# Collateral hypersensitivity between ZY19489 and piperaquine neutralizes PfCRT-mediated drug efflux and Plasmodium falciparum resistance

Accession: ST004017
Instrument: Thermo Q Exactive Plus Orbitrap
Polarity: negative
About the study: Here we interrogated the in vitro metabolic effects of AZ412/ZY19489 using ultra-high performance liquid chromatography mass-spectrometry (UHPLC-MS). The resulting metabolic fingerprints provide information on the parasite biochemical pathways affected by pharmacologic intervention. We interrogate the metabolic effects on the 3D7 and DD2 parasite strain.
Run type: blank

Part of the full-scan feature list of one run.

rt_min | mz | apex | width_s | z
21.35 | 672.191 | 4.9e4 | 5 | -
21.36 | 433.330 | 1.3e5 | 6 | -
21.36 | 632.176 | 9.9e4 | 6 | 1
21.36 | 790.130 | 6.4e4 | 6 | -
21.36 | 327.255 | 5.7e4 | 4 | -
21.37 | 511.377 | 1.3e5 | 7 | 1
21.37 | 368.282 | 1.2e5 | 18 | -
21.37 | 424.356 | 7.7e4 | 6 | -
21.38 | 393.314 | 2.9e5 | 9 | -
21.38 | 578.493 | 9.0e4 | 16 | 1
21.38 | 533.434 | 6.3e4 | 6 | -
21.39 | 306.209 | 4.0e5 | 5 | 1
21.39 | 401.340 | 2.5e5 | 16 | 1
21.39 | 371.329 | 1.9e5 | 8 | 1
21.39 | 404.312 | 7.8e4 | 13 | -
21.39 | 499.341 | 7.4e4 | 21 | -
21.39 | 527.445 | 7.2e4 | 16 | -
21.39 | 313.251 | 6.6e4 | 5 | -
21.39 | 448.356 | 5.6e4 | 8 | -
21.39 | 464.376 | 5.5e4 | 5 | -
21.39 | 400.293 | 5.1e4 | 10 | -
21.39 | 433.321 | 5.0e4 | 6 | -
21.40 | 477.372 | 8.7e4 | 12 | -
21.40 | 417.309 | 5.5e4 | 4 | -
21.40 | 523.450 | 4.9e4 | 11 | -
21.41 | 407.271 | 2.9e5 | 6 | 1
21.41 | 361.272 | 8.1e4 | 5 | -
21.41 | 513.448 | 5.4e4 | 12 | -
21.41 | 467.315 | 4.9e4 | 17 | -
21.42 | 465.335 | 4.3e5 | 7 | 1
21.42 | 403.276 | 1.8e5 | 12 | -
21.42 | 550.461 | 8.1e4 | 8 | -
21.42 | 417.301 | 7.6e4 | 6 | -
21.42 | 321.256 | 5.0e4 | 5 | -
21.43 | 416.304 | 8.4e4 | 11 | -
21.45 | 337.207 | 3.4e5 | 5 | 1
21.45 | 509.364 | 3.4e5 | 6 | 1
21.45 | 495.380 | 3.0e5 | 7 | 1
21.45 | 518.404 | 1.9e5 | 6 | -
21.45 | 374.256 | 1.1e5 | 6 | -
21.45 | 584.456 | 6.5e4 | 11 | -
21.45 | 364.299 | 5.4e4 | 5 | -
21.45 | 470.317 | 5.2e4 | 15 | -
21.45 | 429.341 | 5.1e4 | 10 | -
21.46 | 407.330 | 4.9e5 | 6 | 1
21.46 | 771.687 | 4.5e5 | 6 | 1
21.46 | 519.401 | 4.0e5 | 6 | 1
21.46 | 404.307 | 3.2e5 | 5 | -
21.46 | 334.242 | 2.2e5 | 5 | -
21.46 | 378.249 | 1.9e5 | 5 | -
21.46 | 445.355 | 1.7e5 | 14 | -
21.46 | 537.393 | 1.3e5 | 14 | 1
21.46 | 406.304 | 1.1e5 | 5 | -
21.46 | 377.253 | 1.0e5 | 6 | -
21.46 | 306.245 | 8.8e4 | 5 | -
21.46 | 630.534 | 8.0e4 | 5 | -
21.46 | 447.319 | 7.1e4 | 7 | -
21.46 | 827.761 | 6.2e4 | 4 | 1
21.46 | 449.353 | 5.8e4 | 6 | -
21.46 | 374.293 | 5.5e4 | 5 | -
21.46 | 333.246 | 5.2e4 | 5 | -
21.47 | 415.356 | 2.8e5 | 8 | 1
21.47 | 445.322 | 2.7e5 | 9 | -
21.47 | 309.256 | 1.4e5 | 6 | -
21.47 | 361.189 | 1.1e5 | 5 | -
21.47 | 372.314 | 7.4e4 | 6 | -
21.47 | 502.388 | 6.8e4 | 6 | -
21.48 | 471.346 | 1.2e5 | 22 | -
21.48 | 442.338 | 6.2e4 | 11 | -
21.48 | 484.330 | 5.9e4 | 8 | -
21.48 | 373.309 | 5.3e4 | 19 | -
21.49 | 386.272 | 5.0e4 | 11 | -
21.50 | 373.264 | 2.7e5 | 9 | 1
21.50 | 304.229 | 1.4e5 | 6 | 1
21.50 | 290.214 | 1.4e5 | 6 | -
21.51 | 307.196 | 4.8e5 | 5 | 1
21.51 | 412.321 | 1.2e5 | 5 | -
21.51 | 507.382 | 8.0e4 | 12 | -
21.51 | 653.304 | 6.6e4 | 4 | -
21.51 | 417.309 | 6.2e4 | 7 | -
21.52 | 528.476 | 3.0e5 | 7 | 1
21.52 | 495.346 | 2.6e5 | 6 | 1
21.52 | 405.272 | 5.5e4 | 11 | -
21.52 | 436.357 | 5.2e4 | 12 | -
21.53 | 485.223 | 9.6e4 | 14 | -
21.53 | 489.279 | 9.6e4 | 5 | 1
21.53 | 330.267 | 8.4e4 | 7 | -
21.53 | 431.306 | 8.0e4 | 8 | -
21.53 | 504.432 | 5.4e4 | 6 | -
21.54 | 342.266 | 1.7e5 | 7 | 1
21.54 | 487.264 | 1.1e5 | 5 | 1
21.54 | 391.298 | 7.9e4 | 7 | -
21.54 | 477.312 | 5.1e4 | 15 | -
21.55 | 539.445 | 6.9e4 | 11 | -
21.55 | 468.335 | 6.0e4 | 9 | -
21.55 | 333.209 | 5.3e4 | 4 | -
21.56 | 467.387 | 1.2e5 | 10 | 1
21.56 | 332.225 | 8.8e4 | 11 | -
21.56 | 421.382 | 6.5e4 | 5 | -
21.57 | 457.359 | 9.9e4 | 7 | -
